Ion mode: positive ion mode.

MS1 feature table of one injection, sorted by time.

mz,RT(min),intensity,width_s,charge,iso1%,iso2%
570.581,15.67,2.1e1,5,-,-,-
687.641,15.67,1.7e1,3,-,-,-
499.515,15.67,1.2e1,3,-,-,-
616.431,15.67,1.1e1,5,-,-,-
639.148,15.67,1.0e1,7,-,-,-
703.591,15.67,9.9e0,5,-,-,-
186.981,15.68,4.6e1,4,-,-,-
604.572,15.68,4.5e1,8,-,-,-
646.619,15.68,3.4e1,5,-,-,-
551.526,15.68,3.1e1,6,-,-,-
577.547,15.68,2.9e1,7,-,-,-
100.962,15.68,1.9e1,5,-,-,-
615.565,15.68,1.5e1,5,-,-,-
716.697,15.68,1.5e1,6,-,-,-
440.349,15.68,8.1e0,5,-,-,-
568.567,15.69,5.0e1,16,-,-,-
535.500,15.69,2.3e1,5,-,-,-
201.978,15.69,8.1e0,4,-,-,-
705.494,15.69,7.1e0,5,-,-,-
548.520,15.69,4.4e1,7,-,-,-
607.581,15.69,2.8e1,7,-,-,-
674.655,15.69,2.8e1,7,-,-,-
101.507,15.69,2.7e1,14,-,-,-
621.611,15.69,2.6e1,16,-,-,-
494.454,15.69,2.0e1,5,-,-,-
511.513,15.69,1.4e1,4,-,-,-
536.521,15.70,4.4e1,6,-,-,-
508.479,15.70,3.8e1,9,-,-,-
690.671,15.70,2.4e1,5,-,-,-
667.589,15.70,6.1e0,3,-,-,-
565.543,15.71,3.1e1,12,-,-,-
652.657,15.71,2.5e1,9,-,-,-
595.592,15.71,2.3e1,6,-,-,-
654.589,15.71,2.2e1,4,-,-,-
677.668,15.71,1.8e1,4,-,-,-
158.966,15.71,1.0e1,5,-,-,-
593.573,15.72,3.2e1,4,-,-,-
642.585,15.72,2.7e1,4,-,-,-
666.687,15.72,2.4e1,4,-,-,-
340.352,15.72,2.2e1,6,-,-,-
675.659,15.72,1.8e1,3,-,-,-
679.683,15.72,1.7e1,4,-,-,-
500.510,15.72,1.0e1,5,-,-,-
660.624,15.73,4.2e1,8,-,-,-
676.658,15.73,2.4e1,5,-,-,-
631.582,15.73,2.3e1,5,-,-,-
544.480,15.73,2.2e1,4,-,-,-
688.653,15.73,2.1e1,4,-,-,-
532.492,15.73,2.0e1,2,-,-,-
486.510,15.73,1.2e1,3,-,-,-
510.500,15.74,4.0e1,20,-,-,-
600.527,15.74,2.8e1,4,-,-,-
586.533,15.74,2.6e1,10,-,-,-
603.551,15.74,2.2e1,4,-,-,-
670.620,15.74,1.6e1,3,-,-,-
699.660,15.74,8.3e0,2,-,-,-
634.610,15.75,5.1e1,10,1,54,-
662.664,15.75,3.6e1,3,-,-,-
630.592,15.75,3.4e1,6,-,-,-
581.577,15.75,3.2e1,9,-,-,-
700.670,15.75,2.1e1,8,-,-,-
692.703,15.75,2.1e1,5,-,-,-
452.407,15.75,1.1e1,4,-,-,-
261.130,15.75,9.8e0,4,-,-,-
522.496,15.75,3.8e1,3,-,-,-
678.679,15.75,2.8e1,10,-,-,-
113.965,15.75,1.2e1,4,-,-,-
758.500,15.76,2.7e1,4,-,-,-
494.475,15.76,1.9e1,4,-,-,-
677.682,15.76,1.5e1,4,-,-,-
597.600,15.76,1.4e1,3,-,-,-
526.524,15.77,4.2e1,22,-,-,-
632.600,15.77,3.9e1,16,-,-,-
560.509,15.77,3.8e1,19,-,-,-
534.488,15.77,3.8e1,4,-,-,-
115.964,15.77,3.0e1,5,-,-,-
628.589,15.77,2.4e1,5,-,-,-
569.583,15.77,2.3e1,5,-,-,-
509.334,15.77,2.2e1,5,-,-,-
498.506,15.77,2.1e1,4,-,-,-
302.890,15.77,1.1e1,4,-,-,-
719.713,15.77,1.1e1,8,-,-,-
553.538,15.78,3.3e1,9,-,-,-
575.527,15.78,2.5e1,3,-,-,-
165.992,15.78,2.4e1,9,-,-,-
927.212,15.78,2.3e1,4,-,-,-
429.306,15.78,2.2e1,3,-,-,-
217.103,15.78,1.7e1,4,-,-,-
102.127,15.78,1.5e1,12,-,-,-
136.023,15.78,1.2e1,4,-,-,-
574.531,15.79,3.9e1,5,-,-,-
680.695,15.79,2.7e1,4,-,-,-
138.980,15.79,1.5e1,3,-,-,-
445.317,15.80,1.4e1,3,-,-,-
616.576,15.80,4.2e1,14,-,-,-
182.191,15.80,3.1e1,10,-,-,-
690.684,15.80,2.9e1,7,-,-,-
674.655,15.80,2.5e1,5,-,-,-
620.610,15.81,4.5e1,4,-,-,-
635.624,15.81,2.4e1,8,-,-,-
525.520,15.81,2.2e1,5,-,-,-
101.509,15.81,2.0e1,5,-,-,-
712.657,15.81,1.8e1,5,-,-,-
728.638,15.81,1.6e1,4,-,-,-
562.528,15.82,4.8e1,9,-,-,-
596.606,15.82,4.5e1,14,-,-,-
623.618,15.82,3.8e1,13,-,-,-
647.611,15.82,2.1e1,4,-,-,-
928.212,15.82,2.0e1,6,-,-,-
726.672,15.82,1.0e1,3,-,-,-
632.607,15.83,4.8e1,5,-,-,-
589.542,15.83,3.2e1,8,-,-,-
532.484,15.83,2.3e1,7,-,-,-
357.262,15.83,2.0e1,5,-,-,-
637.377,15.83,1.8e1,8,-,-,-
385.336,15.83,1.7e1,3,-,-,-
514.532,15.83,1.6e1,3,-,-,-
621.439,15.83,1.1e1,4,-,-,-
223.990,15.84,3.5e1,5,-,-,-
664.660,15.84,3.5e1,7,-,-,-
534.497,15.84,3.3e1,5,-,-,-
396.222,15.84,2.5e1,6,-,-,-
138.976,15.84,2.5e1,9,-,-,-
520.483,15.84,2.3e1,9,-,-,-
114.019,15.84,1.3e1,3,-,-,-
652.651,15.85,2.8e1,5,-,-,-
501.392,15.85,1.1e1,6,-,-,-
616.569,15.86,4.9e1,4,1,63,-
610.620,15.86,4.8e1,11,-,-,-
648.635,15.86,4.3e1,11,-,-,-
113.016,15.86,3.5e1,20,-,-,-
662.653,15.86,3.4e1,2,-,-,-
619.591,15.86,2.9e1,15,-,-,-
615.543,15.86,2.5e1,5,-,-,-
561.508,15.86,2.4e1,6,-,-,-
689.660,15.86,2.2e1,5,-,-,-
611.610,15.86,2.0e1,6,-,-,-
556.568,15.86,1.7e1,5,-,-,-
573.501,15.86,1.6e1,5,-,-,-
622.621,15.86,4.8e1,9,-,-,-
510.499,15.86,4.5e1,12,-,-,-
674.648,15.86,3.7e1,4,-,-,-
522.496,15.86,3.7e1,7,-,-,-
672.636,15.86,2.9e1,12,-,-,-
603.562,15.86,2.4e1,5,-,-,-
422.317,15.86,1.6e1,7,-,-,-
483.468,15.86,8.4e0,5,-,-,-
607.590,15.87,3.5e1,8,-,-,-
647.622,15.87,2.4e1,9,-,-,-
103.957,15.87,2.0e1,8,-,-,-
691.685,15.87,1.9e1,6,-,-,-
101.009,15.87,1.5e1,4,-,-,-
436.368,15.87,1.2e1,6,-,-,-
628.568,15.88,3.0e1,3,-,-,-
413.282,15.88,3.0e1,5,-,-,-
575.527,15.88,2.6e1,3,-,-,-
633.615,15.88,2.2e1,8,-,-,-
717.705,15.88,1.1e1,4,-,-,-
636.632,15.89,5.1e1,10,-,-,-
141.983,15.89,4.8e1,4,-,-,-
582.583,15.89,4.6e1,12,-,-,-
565.544,15.89,3.7e1,3,-,-,-
630.589,15.89,3.7e1,11,-,-,-
546.498,15.89,3.1e1,7,-,-,-
927.228,15.89,2.5e1,5,-,-,-
284.912,15.89,2.4e1,4,-,-,-
443.327,15.89,2.0e1,7,-,-,-
115.964,15.89,1.7e1,5,-,-,-
100.959,15.89,1.2e1,9,-,-,-
606.584,15.90,4.8e1,4,-,-,-
632.594,15.90,4.5e1,8,-,-,-
548.514,15.90,4.2e1,14,-,-,-
223.990,15.90,3.7e1,6,-,-,-
666.682,15.90,2.8e1,7,-,-,-
625.614,15.90,1.8e1,3,-,-,-
641.570,15.90,1.6e1,3,-,-,-
244.891,15.90,1.5e1,3,-,-,-
716.704,15.90,1.2e1,5,-,-,-
644.598,15.91,4.2e1,10,-,-,-
339.341,15.91,2.9e1,5,-,-,-
649.652,15.91,2.5e1,7,-,-,-
102.091,15.91,9.1e0,4,-,-,-
653.643,15.91,2.2e1,4,-,-,-
573.498,15.91,1.9e1,4,-,-,-
112.084,15.91,1.5e1,4,-,-,-
618.589,15.92,4.7e1,14,-,-,-
662.643,15.92,4.2e1,3,-,-,-
112.516,15.92,3.8e1,4,-,-,-
600.545,15.92,3.2e1,5,-,-,-
528.551,15.92,2.5e1,4,-,-,-
527.541,15.92,1.7e1,5,-,-,-
380.334,15.92,1.3e1,4,-,-,-
676.649,15.93,3.5e1,5,-,-,-
642.585,15.93,2.9e1,4,-,-,-
609.598,15.93,2.7e1,8,-,-,-
587.529,15.93,2.2e1,4,-,-,-
684.623,15.93,2.0e1,3,-,-,-
699.635,15.93,9.1e0,4,-,-,-
602.559,15.94,4.3e1,19,-,-,-
676.667,15.94,3.8e1,10,-,-,-
